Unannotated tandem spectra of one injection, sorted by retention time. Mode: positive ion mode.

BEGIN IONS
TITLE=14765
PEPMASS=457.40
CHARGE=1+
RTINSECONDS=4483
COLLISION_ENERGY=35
400.43 21
399.38 100
398.58 19
382.49 7
381.37 29
380.52 7
158.08 4
END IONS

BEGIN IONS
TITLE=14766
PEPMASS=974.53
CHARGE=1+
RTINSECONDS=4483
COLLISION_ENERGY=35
902.35 36
638.95 26
632.50 33
583.64 74
423.29 100
END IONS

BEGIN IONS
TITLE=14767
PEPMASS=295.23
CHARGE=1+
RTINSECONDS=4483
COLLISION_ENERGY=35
277.17 100
259.19 5
END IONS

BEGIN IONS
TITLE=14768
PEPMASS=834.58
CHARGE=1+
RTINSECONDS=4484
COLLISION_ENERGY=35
816.43 100
798.61 73
797.81 5
780.67 12
716.49 56
676.74 21
END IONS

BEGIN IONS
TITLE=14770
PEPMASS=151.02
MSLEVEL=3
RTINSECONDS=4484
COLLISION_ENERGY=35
124.98 100
108.45 54
END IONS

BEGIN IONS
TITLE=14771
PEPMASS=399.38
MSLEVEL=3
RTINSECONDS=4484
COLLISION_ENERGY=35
381.33 100
301.23 30
300.25 6
283.20 16
158.98 36
157.97 63
117.27 5
END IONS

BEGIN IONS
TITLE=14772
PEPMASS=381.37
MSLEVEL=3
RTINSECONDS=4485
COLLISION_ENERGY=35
363.32 19
353.25 34
335.46 100
334.77 7
282.39 5
265.21 7
248.12 26
117.08 19
116.03 31
END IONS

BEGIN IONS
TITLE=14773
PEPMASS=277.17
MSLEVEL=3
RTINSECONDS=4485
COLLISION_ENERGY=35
259.15 100
241.30 25
231.23 8
221.15 19
213.15 4
207.16 18
195.12 6
193.16 5
179.03 9
177.13 9
175.21 7
163.05 11
161.12 8
149.10 5
135.15 14
120.95 4
END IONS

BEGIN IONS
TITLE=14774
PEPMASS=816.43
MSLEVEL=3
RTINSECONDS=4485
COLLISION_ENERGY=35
798.76 100
416.96 6
254.80 22
END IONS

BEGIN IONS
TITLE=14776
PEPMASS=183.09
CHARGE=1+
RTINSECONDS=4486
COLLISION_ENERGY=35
164.99 100
146.92 50
129.02 10
END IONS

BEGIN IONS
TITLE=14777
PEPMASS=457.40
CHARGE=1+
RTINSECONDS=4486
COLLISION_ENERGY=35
400.38 25
399.39 100
398.56 21
382.36 8
381.38 30
380.46 6
END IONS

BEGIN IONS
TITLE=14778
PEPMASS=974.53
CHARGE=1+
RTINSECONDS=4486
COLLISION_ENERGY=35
960.22 79
955.62 82
927.00 35
914.79 78
912.22 26
876.66 100
859.99 20
754.34 79
597.57 33
582.38 99
301.03 57
END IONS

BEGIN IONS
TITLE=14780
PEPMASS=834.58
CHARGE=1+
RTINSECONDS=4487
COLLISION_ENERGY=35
817.14 7
816.40 88
798.26 51
781.05 14
716.56 100
693.82 31
676.55 70
621.38 9
475.05 21
END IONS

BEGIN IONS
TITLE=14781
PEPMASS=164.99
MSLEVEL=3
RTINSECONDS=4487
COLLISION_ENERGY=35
147.01 100
146.40 16
128.99 31
110.88 6
END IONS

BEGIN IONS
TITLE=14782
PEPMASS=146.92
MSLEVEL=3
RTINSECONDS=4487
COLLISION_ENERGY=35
128.94 38
110.72 9
70.63 7
68.87 100
END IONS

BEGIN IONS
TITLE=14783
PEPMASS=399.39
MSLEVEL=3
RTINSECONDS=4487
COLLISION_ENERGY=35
381.32 100
301.21 12
283.50 12
159.11 32
158.07 54
115.84 6
END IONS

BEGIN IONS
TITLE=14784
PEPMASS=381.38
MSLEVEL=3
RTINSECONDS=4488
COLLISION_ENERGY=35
363.38 83
338.46 17
335.49 100
309.30 19
297.20 11
283.24 37
266.34 9
248.26 9
163.79 4
150.16 13
144.07 10
139.01 13
136.08 11
116.98 22
116.04 56
END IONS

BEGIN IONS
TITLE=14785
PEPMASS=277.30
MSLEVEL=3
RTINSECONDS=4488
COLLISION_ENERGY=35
259.17 100
241.09 39
235.12 9
221.31 36
217.39 30
213.07 6
206.90 6
201.23 9
199.28 9
195.27 45
189.08 9
181.02 11
179.02 26
177.39 41
173.22 6
158.91 15
155.25 19
149.21 12
133.00 50
108.98 16
END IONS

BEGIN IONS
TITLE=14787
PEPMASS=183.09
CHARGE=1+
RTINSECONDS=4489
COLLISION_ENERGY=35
164.89 100
146.85 51
128.90 10
END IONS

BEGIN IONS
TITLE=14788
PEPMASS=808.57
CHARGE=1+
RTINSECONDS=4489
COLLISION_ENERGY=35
791.53 97
790.47 100
777.27 5
773.42 87
772.43 49
770.96 4
755.42 20
754.30 14
691.39 67
690.46 69
651.52 32
650.49 55
END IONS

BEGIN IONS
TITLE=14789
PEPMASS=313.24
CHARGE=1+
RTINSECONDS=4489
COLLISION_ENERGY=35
295.15 100
277.23 22
END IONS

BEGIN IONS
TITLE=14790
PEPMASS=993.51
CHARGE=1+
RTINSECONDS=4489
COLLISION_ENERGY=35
971.68 10
947.75 7
895.36 12
847.55 64
829.52 19
602.58 12
587.82 10
507.30 100
489.22 29
445.21 62
415.33 19
391.21 8
361.43 14
331.27 26
302.49 6
END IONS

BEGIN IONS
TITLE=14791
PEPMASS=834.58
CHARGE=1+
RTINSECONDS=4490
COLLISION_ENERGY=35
817.52 92
816.50 100
799.54 44
798.54 41
781.66 5
780.53 7
717.26 35
716.48 73
677.55 5
676.41 15
651.46 4
481.43 6
427.79 13
END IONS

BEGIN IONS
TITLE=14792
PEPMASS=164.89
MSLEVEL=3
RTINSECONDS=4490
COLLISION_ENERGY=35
146.90 100
128.91 19
END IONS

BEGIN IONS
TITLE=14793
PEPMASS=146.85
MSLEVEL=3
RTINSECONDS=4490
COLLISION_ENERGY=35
129.12 26
110.86 16
98.62 7
68.90 100
END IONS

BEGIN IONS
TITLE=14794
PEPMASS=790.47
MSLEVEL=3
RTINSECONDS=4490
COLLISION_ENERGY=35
772.66 100
690.64 22
END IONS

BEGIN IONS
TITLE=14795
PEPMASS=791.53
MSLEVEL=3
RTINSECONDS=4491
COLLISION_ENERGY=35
773.44 100
772.39 26
650.21 12
228.37 6
END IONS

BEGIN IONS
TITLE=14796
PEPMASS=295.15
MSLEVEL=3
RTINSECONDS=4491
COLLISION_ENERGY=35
277.20 100
259.34 11
181.11 6
END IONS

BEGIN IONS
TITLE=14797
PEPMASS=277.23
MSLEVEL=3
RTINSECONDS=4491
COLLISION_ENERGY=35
259.13 13
241.42 10
235.05 26
231.31 7
217.34 11
213.17 11
207.11 28
197.01 9
187.15 16
179.41 24
176.94 9
175.05 8
163.08 12
160.95 34
151.09 8
149.17 100
135.01 21
121.25 22
110.97 4
95.09 10
END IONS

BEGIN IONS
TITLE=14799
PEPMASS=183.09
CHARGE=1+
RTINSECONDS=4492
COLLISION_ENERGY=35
164.91 100
146.90 44
128.92 9
END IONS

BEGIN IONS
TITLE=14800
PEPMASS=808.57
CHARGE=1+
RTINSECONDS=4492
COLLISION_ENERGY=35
790.54 100
772.53 55
754.60 7
748.49 5
690.45 36
650.48 31
END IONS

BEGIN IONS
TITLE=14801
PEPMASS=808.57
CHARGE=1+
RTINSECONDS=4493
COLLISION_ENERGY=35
791.58 55
790.78 100
773.70 36
773.01 89
755.56 50
754.96 6
718.10 20
691.40 9
690.37 32
651.41 61
650.28 86
394.90 5
371.58 19
END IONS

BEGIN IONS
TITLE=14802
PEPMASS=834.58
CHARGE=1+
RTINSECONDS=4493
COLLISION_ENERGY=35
817.46 100
816.44 95
799.55 73
798.36 45
781.54 10
780.52 5
779.19 11
762.96 5
733.49 5
720.57 8
717.45 45
716.47 44
691.66 8
677.55 34
676.50 41
522.22 6
END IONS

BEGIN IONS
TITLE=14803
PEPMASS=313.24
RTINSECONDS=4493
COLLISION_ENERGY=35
295.25 100
277.25 18
END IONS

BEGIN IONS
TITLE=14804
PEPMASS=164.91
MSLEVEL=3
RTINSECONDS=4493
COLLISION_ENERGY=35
146.96 100
128.89 22
END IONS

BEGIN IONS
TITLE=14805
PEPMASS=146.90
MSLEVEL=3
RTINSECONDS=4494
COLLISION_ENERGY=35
128.91 35
119.18 5
68.87 100
60.87 10
END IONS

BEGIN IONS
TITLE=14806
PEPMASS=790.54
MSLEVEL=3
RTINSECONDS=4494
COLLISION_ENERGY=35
772.54 100
754.61 34
691.02 5
642.12 10
END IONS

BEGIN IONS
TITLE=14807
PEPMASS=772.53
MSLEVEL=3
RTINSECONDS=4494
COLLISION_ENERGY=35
754.85 46
754.22 39
496.47 100
478.53 59
END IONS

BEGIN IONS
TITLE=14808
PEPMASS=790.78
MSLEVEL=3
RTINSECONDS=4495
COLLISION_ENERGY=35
772.68 100
754.64 10
650.63 6
552.68 4
537.66 5
END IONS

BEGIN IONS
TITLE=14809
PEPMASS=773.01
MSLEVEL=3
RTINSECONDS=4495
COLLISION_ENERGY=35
754.22 100
496.39 20
END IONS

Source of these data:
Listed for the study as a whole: food metagenome, blank sample
MS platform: LTQ-FT (Thermo Fisher Scientific)
This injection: food: Pork hum; organism: food metagenome
Dataset: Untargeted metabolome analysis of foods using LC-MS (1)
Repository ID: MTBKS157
